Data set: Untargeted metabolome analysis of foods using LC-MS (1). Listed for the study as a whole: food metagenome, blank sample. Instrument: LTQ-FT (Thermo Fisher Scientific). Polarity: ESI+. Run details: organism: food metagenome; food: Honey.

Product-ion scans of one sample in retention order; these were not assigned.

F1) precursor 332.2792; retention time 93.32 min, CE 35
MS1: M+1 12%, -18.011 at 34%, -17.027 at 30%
m/z (Th)	135.0446	146.8779	169.1973	170.1212	190.2278	194.9871	199.1342	204.2278	221.0668	223.2416	227.1765	237.0896	247.0858	261.2115	262.1695	267.2557	269.1116	279.2896	283.0519	285.9606	295.7229	297.3200	301.0794	312.0876	314.2466	317.2556
rel. int.	9	7	4	3	9	15	9	8	7	6	13	12	11	13	7	4	4	54	11	6	4	20	5	9	100	10

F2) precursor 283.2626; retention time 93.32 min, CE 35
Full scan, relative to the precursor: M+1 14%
m/z (Th)	81.1109	94.9251	101.0005	109.0314	121.1078	123.0492	135.1731	149.0350	165.1528	204.9156	207.2006	224.9519	227.1170	247.2208	265.2488
rel. int.	3	5	11	8	4	5	8	4	4	5	4	19	9	44	100

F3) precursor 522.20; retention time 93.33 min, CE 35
m/z (Th)	259.1741	283.0724	309.1470	336.2283	351.2882	376.4430	392.2593	449.4382	458.3159	459.3738	478.4505	490.8698	504.2222	505.0226
rel. int.	7	7	6	9	13	9	11	3	7	23	11	7	100	12

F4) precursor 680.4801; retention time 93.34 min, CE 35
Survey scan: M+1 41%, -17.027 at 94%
m/z (Th)	197.1097	357.0240	387.4425	400.7658	429.5058	514.2287	526.1779	548.2958	550.8403	590.8978	604.0328	606.3124	609.7881	619.4673	632.2231	636.2703	638.2184	644.1212	646.5485	653.5020	661.6227	662.6530	663.3945
rel. int.	35	9	7	8	11	18	10	17	55	29	5	30	13	12	47	7	12	9	9	6	10	54	100

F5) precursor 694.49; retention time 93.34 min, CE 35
m/z (Th)	607.5234	663.4024
rel. int.	11	100

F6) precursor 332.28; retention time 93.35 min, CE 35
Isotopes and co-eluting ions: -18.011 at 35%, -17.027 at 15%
m/z (Th)	155.1562	181.0501	193.8878	233.2790	261.0186	268.9782	283.2665	301.1120	315.0578
rel. int.	45	50	41	11	44	38	100	19	16

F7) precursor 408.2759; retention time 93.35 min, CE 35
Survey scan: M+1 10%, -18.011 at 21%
m/z (Th)	130.9119	135.0290	170.1783	186.8288	233.0201	276.9955	318.9376	359.0862	362.4477	369.1533	372.2221	373.2977	390.3468	391.1493	392.4500
rel. int.	7	21	12	39	55	32	100	30	13	13	17	19	29	29	23

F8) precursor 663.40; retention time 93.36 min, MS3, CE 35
m/z (Th)	495.5745	551.3825	607.4254
rel. int.	4	42	100

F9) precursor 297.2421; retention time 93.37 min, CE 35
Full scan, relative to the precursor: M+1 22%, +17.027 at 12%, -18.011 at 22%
m/z (Th)	138.9725	239.1452	279.1613
rel. int.	5	8	100

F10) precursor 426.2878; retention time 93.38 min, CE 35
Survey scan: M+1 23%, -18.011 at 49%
m/z (Th)	132.9806	159.1995	166.9804	169.0278	199.1694	223.1201	224.8806	241.2659	245.0314	277.2154	296.2718	296.8812	300.1841	355.0345	357.2505	360.0883	364.2727	382.4341	384.8971	385.8029	396.2733	407.9757	408.6824	409.3289	420.3829
rel. int.	4	3	13	5	6	5	5	5	18	4	6	4	5	7	18	5	3	3	4	8	7	100	10	8	12

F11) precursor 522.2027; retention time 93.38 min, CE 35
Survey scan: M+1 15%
m/z (Th)	158.9481	284.0012	310.0303	342.2618	431.6763	457.2140	486.6649	504.8200
rel. int.	8	9	14	25	21	13	100	16

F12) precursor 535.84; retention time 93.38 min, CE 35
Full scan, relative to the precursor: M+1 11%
m/z (Th)	296.9301	298.9963	310.0510	500.3077	517.3118
rel. int.	84	96	66	87	100

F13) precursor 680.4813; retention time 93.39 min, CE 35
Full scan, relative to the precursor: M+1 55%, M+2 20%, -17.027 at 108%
m/z (Th)	396.2403	462.2824	517.7441	559.0308	620.8033	635.8184	644.2610	651.3695	662.4615	663.5864	665.1677
rel. int.	19	72	28	13	43	39	53	15	100	23	86

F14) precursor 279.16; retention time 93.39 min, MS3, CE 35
m/z (Th)	80.8880	84.9665	94.9790	98.9531	105.0293	107.0606	109.1736	132.8949	137.2330	145.0329	153.0670	154.9210	159.2528	160.9397	163.2199	168.8889	183.0923	199.1078	201.1838	203.2984	215.0810	219.1694	221.1311	237.2492	243.2907	261.3170
rel. int.	8	9	28	5	7	26	58	7	25	38	12	5	16	35	19	31	54	8	7	61	21	9	89	10	27	100

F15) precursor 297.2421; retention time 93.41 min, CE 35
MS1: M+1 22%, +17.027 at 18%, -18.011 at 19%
m/z (Th)	138.9673	196.9783	221.1766	239.1471	261.2656	279.2512
rel. int.	4	4	3	15	4	100

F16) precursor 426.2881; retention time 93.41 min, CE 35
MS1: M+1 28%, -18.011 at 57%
m/z (Th)	138.1543	142.9218	223.0676	239.0745	267.3023	281.0388	281.8978	297.0031	322.2189	328.2966	332.1773	336.0397	355.2623	365.9817	372.7298	380.2570	382.1293	385.9661	391.2401	408.1375	409.3856
rel. int.	3	5	8	3	12	6	7	6	5	4	9	11	4	6	4	6	3	5	14	100	18

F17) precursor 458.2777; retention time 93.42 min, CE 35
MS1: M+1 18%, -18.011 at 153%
m/z (Th)	153.1887	190.1472	200.1354	209.1055	211.1686	243.0557	247.2208	279.1801	284.8521	296.9948	298.2798	335.8033	358.3067	369.7745	370.7097	371.9643	375.1271	391.4565	395.0699	408.3637	409.1918	417.2433	422.8069	426.3988	427.2057	428.7731	440.3006	441.2733
rel. int.	12	11	12	15	8	13	10	13	13	18	13	25	11	9	31	10	11	10	17	19	12	29	22	11	47	27	100	22

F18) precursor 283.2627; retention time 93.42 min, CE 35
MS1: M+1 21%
m/z (Th)	101.0180	125.0277	135.0401	137.1408	160.9489	163.0143	167.0841	177.1003	179.1462	187.1451	191.0638	205.1279	219.0969	221.1220	225.1001	238.9969	247.1784	251.8520	255.2725	265.1866
rel. int.	17	4	38	20	7	8	15	10	5	6	24	5	7	4	48	5	26	12	4	100

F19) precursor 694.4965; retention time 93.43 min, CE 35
m/z (Th)	607.4460	663.3288
rel. int.	5	100

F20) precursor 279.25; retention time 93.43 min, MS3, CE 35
m/z (Th)	94.9165	107.2542	109.0379	119.2836	122.9740	124.9462	138.6100	145.0790	162.9955	169.0069	175.1225	182.8307	183.4969	197.2897	200.9812	203.3054	221.1232	223.2048	233.0307	235.0856	237.2549	243.2949	261.4323
rel. int.	29	16	7	9	27	7	6	7	15	54	14	12	9	11	7	16	81	6	7	8	30	34	100

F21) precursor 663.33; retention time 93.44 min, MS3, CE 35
m/z (Th)	551.2314	607.3184
rel. int.	41	100

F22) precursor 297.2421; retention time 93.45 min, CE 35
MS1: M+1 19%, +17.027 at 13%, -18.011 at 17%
m/z (Th)	138.9914	196.8957	237.2431	239.1091	243.0827	279.2057
rel. int.	4	3	3	10	3	100

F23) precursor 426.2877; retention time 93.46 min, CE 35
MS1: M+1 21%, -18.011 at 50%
m/z (Th)	135.0617	174.9096	185.2360	237.0266	270.1912	281.0398	339.7349	358.9383	381.1695	384.0656	408.2527
rel. int.	45	50	38	32	58	99	20	7	20	13	100

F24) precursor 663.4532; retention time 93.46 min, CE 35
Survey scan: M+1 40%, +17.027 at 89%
m/z (Th)	495.3154	551.3353	607.4072
rel. int.	4	36	100

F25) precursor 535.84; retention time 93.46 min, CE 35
m/z (Th)	218.0947	239.1053	264.0439	264.8638	306.0610	315.0677	324.6957	375.4129	395.8427	399.2300	404.3537	419.2388	441.2155	477.5480	485.9218	487.2495	489.6537	493.5561	516.9067
rel. int.	31	14	18	24	17	25	12	44	25	27	66	43	32	15	13	100	17	31	43

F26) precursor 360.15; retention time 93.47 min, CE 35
m/z (Th)	127.0103	180.8660	185.0913	197.9506	239.0969	251.2280	252.2683	265.3216	266.2173	270.0905	289.0275	306.8766	324.9443	328.9861	341.2881	342.2617	350.7614
rel. int.	3	3	5	6	3	27	10	14	7	3	10	4	100	6	81	92	9

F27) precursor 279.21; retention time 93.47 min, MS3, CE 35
m/z (Th)	81.0055	95.0542	99.2606	108.9360	111.1281	123.0509	132.9520	135.0479	137.1091	147.1052	154.8237	161.0960	163.2381	168.9199	175.4964	183.1338	188.8248	193.3091	203.2316	207.3533	209.1989	211.0412	219.2569	221.1563	237.0555	243.3107	251.2290	261.2626
rel. int.	7	6	5	18	5	20	13	13	11	5	6	7	7	23	6	24	4	7	9	6	17	4	4	100	40	27	9	65

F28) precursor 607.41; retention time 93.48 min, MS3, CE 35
m/z (Th)	495.2429	551.3553
rel. int.	27	100

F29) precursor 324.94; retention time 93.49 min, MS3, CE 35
m/z (Th)	271.3148	278.8342	288.8611
rel. int.	100	55	86

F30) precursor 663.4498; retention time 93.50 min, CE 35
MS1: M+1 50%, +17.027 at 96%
m/z (Th)	495.3956	551.4169	607.4499
rel. int.	7	45	100

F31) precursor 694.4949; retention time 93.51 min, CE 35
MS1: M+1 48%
m/z (Th)	532.2444	663.3793
rel. int.	3	100

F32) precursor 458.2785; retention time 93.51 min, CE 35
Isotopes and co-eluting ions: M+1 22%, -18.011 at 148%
m/z (Th)	165.0455	193.0499	206.9269	209.0359	251.0050	264.1510	267.0797	279.1412	287.9444	317.0772	319.0272	330.2621	341.2952	346.0916	353.2811	372.0517	372.8832	382.4247	387.3376	399.4514	404.4051	405.4763	427.2350	428.2603	430.2423	437.4441	440.2613	441.4219
rel. int.	5	17	27	11	8	16	6	5	16	21	12	15	15	6	10	20	7	16	12	17	6	10	13	5	6	9	100	40

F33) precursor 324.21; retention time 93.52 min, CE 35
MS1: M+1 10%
m/z (Th)	268.2421
rel. int.	100

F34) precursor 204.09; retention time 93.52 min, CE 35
m/z (Th)	95.9551	96.9646	113.9694	125.9794	126.9098	137.9734	143.9726	150.0551	156.0665	167.9388	186.0270
rel. int.	17	3	68	33	5	27	18	11	18	100	29

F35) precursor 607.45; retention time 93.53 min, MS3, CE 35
m/z (Th)	495.4341	551.2747
rel. int.	25	100

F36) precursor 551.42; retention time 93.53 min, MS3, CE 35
m/z (Th)	439.3219	495.4151
rel. int.	6	100

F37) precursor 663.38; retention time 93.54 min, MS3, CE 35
m/z (Th)	495.4929	551.2704	607.2390
rel. int.	10	56	100

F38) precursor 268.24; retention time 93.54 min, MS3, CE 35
m/z (Th)	212.0227	252.1987
rel. int.	100	8

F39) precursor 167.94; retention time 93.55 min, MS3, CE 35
m/z (Th)	107.8749	110.0004	124.0665	125.9177	127.0184	139.9631	149.9696
rel. int.	8	100	3	46	23	4	59

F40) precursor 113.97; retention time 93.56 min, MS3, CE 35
m/z (Th)	95.9633
rel. int.	100

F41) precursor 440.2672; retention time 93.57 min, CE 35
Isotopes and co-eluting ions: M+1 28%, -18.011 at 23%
m/z (Th)	131.0262	145.1932	149.0483	159.0326	165.9806	176.7956	191.1602	211.0083	240.9956	267.2687	276.9607	297.3299	321.2834	327.1860	345.3680	346.1548	353.0698	354.9215	357.2076	366.9454	368.0610	386.7160	393.9289	395.7271	405.3492	409.3195	421.3823	422.2497
rel. int.	11	11	6	6	5	8	4	5	5	5	25	9	5	11	15	8	8	9	5	18	7	21	27	11	13	4	19	100

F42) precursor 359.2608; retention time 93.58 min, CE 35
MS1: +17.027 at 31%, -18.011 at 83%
m/z (Th)	247.2376	251.2050	265.1297	315.3427	341.3310
rel. int.	4	39	11	4	100

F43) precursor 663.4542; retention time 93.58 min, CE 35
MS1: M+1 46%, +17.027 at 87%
m/z (Th)	495.2469	551.4595	606.7922	607.4654
rel. int.	7	44	5	100

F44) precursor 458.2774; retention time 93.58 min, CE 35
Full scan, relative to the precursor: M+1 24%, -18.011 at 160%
m/z (Th)	161.0726	179.8765	203.1067	213.0343	243.2434	246.2957	258.1239	279.2616	286.1275	303.9553	311.2755	342.8670	348.1930	351.6625	370.3438	372.2004	380.2847	382.9928	398.7587	408.8117	409.4514	412.2035	426.6916	427.3090	434.9555	437.2910	440.3835	441.3940
rel. int.	32	10	55	22	6	8	16	24	14	19	20	5	13	40	36	29	34	10	8	11	16	16	12	14	27	31	100	28

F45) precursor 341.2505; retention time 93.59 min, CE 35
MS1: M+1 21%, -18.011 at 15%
m/z (Th)	199.7996	211.0235	213.0630	247.1076	249.3007	278.9725	293.8607	307.2428	325.2322	326.0844
rel. int.	10	5	8	4	3	6	5	19	100	14

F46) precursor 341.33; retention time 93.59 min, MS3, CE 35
m/z (Th)	121.1484	135.0731	144.7143	149.1738	151.2979	154.1623	156.9340	159.0833	173.0561	187.0162	189.2898	213.3525	218.8828	226.7482	233.3070	247.3161	251.2833	272.9305	304.2283	313.2896	323.1436
rel. int.	26	27	13	4	5	4	4	41	54	20	8	5	5	5	54	22	100	8	8	10	28

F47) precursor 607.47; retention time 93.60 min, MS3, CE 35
m/z (Th)	495.2769	551.3824
rel. int.	27	100

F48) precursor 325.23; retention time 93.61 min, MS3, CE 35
m/z (Th)	109.2694	116.9260	121.2118	123.2051	135.1215	139.1762	140.9637	142.8711	145.0634	157.1694	180.7752	183.1237	185.1426	197.2778	198.2298	225.0201	227.3217	247.1592	249.2056	279.5233	305.1043	307.2971
rel. int.	4	7	8	4	3	3	4	5	3	10	3	10	5	4	7	5	17	21	3	3	9	100

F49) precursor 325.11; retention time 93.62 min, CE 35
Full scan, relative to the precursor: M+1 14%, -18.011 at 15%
m/z (Th)	127.0334	134.9518	162.9383	173.0482	213.0063	247.1897	253.1230	268.2275	269.1875	271.0270	271.9943	279.1212	281.2798	283.1902	289.1354	307.2657
rel. int.	8	6	6	5	4	9	5	38	100	21	4	7	3	14	59	21

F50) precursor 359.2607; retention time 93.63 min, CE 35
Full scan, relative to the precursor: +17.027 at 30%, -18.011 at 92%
m/z (Th)	247.1939	251.2665	265.2192	341.3008	342.1532
rel. int.	7	32	11	100	3

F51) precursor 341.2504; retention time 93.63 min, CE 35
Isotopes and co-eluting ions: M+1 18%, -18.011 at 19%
m/z (Th)	121.0413	142.8670	159.1323	168.9468	172.9960	211.0791	229.2637	299.2957	305.2162	323.2612
rel. int.	4	3	3	5	8	5	4	3	3	100
